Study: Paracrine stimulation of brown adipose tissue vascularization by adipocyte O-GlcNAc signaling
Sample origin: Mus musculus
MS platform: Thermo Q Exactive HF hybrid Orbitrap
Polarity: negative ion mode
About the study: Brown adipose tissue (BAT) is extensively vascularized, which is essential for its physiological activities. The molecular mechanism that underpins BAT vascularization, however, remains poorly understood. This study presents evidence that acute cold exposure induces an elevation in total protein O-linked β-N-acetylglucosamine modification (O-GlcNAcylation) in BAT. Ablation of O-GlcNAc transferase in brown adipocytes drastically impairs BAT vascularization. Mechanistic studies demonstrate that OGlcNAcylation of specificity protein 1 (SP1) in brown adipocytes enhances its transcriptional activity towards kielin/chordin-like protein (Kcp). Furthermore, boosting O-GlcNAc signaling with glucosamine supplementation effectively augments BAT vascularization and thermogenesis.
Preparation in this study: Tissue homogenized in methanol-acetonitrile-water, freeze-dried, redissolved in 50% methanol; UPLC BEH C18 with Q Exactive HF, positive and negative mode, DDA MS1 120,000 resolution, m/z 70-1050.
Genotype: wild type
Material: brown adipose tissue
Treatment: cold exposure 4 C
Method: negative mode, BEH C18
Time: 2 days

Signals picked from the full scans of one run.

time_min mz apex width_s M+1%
9.92 610.338 1.1e5 2 -
9.92 425.328 9.5e4 2 -
9.92 113.073 6.2e4 4 -
9.92 973.629 3.8e4 4 -
9.93 399.275 3.0e5 2 -
9.93 115.823 2.7e5 3 -
9.93 520.265 2.4e5 3 -
9.93 115.824 7.6e4 5 -
9.93 168.989 6.8e4 16 -
9.94 531.269 2.1e5 2 -
9.94 489.277 1.5e5 2 -
9.94 354.301 1.2e5 2 -
9.94 474.322 9.8e4 3 -
9.94 462.608 6.9e4 5 -
9.94 142.051 5.2e4 8 -
9.95 327.254 1.8e5 5 -
9.96 629.456 3.5e5 2 -
9.96 439.207 2.4e5 2 -
9.96 259.243 2.2e5 3 -
9.96 349.238 2.2e5 3 -
9.96 483.352 6.6e4 2 -
9.97 564.331 2.5e5 4 33
9.97 76.061 2.2e5 3 -
9.97 824.583 1.9e5 2 -
9.97 513.298 1.8e5 2 -
9.97 303.876 1.7e5 3 -
9.97 341.207 1.7e5 5 -
9.97 635.508 1.3e5 2 -
9.97 301.785 8.7e4 3 -
9.97 76.311 6.7e4 2 -
9.97 448.283 6.1e4 3 -
9.97 556.318 5.8e4 2 -
9.97 241.217 1.3e5 3 -
9.97 789.529 1.0e5 13 -
9.97 141.589 9.9e4 2 -
9.97 263.165 9.2e4 11 -
9.98 506.324 2.4e5 4 -
9.98 999.644 1.7e5 2 -
9.98 598.336 1.2e5 4 -
9.98 594.341 6.7e4 3 -
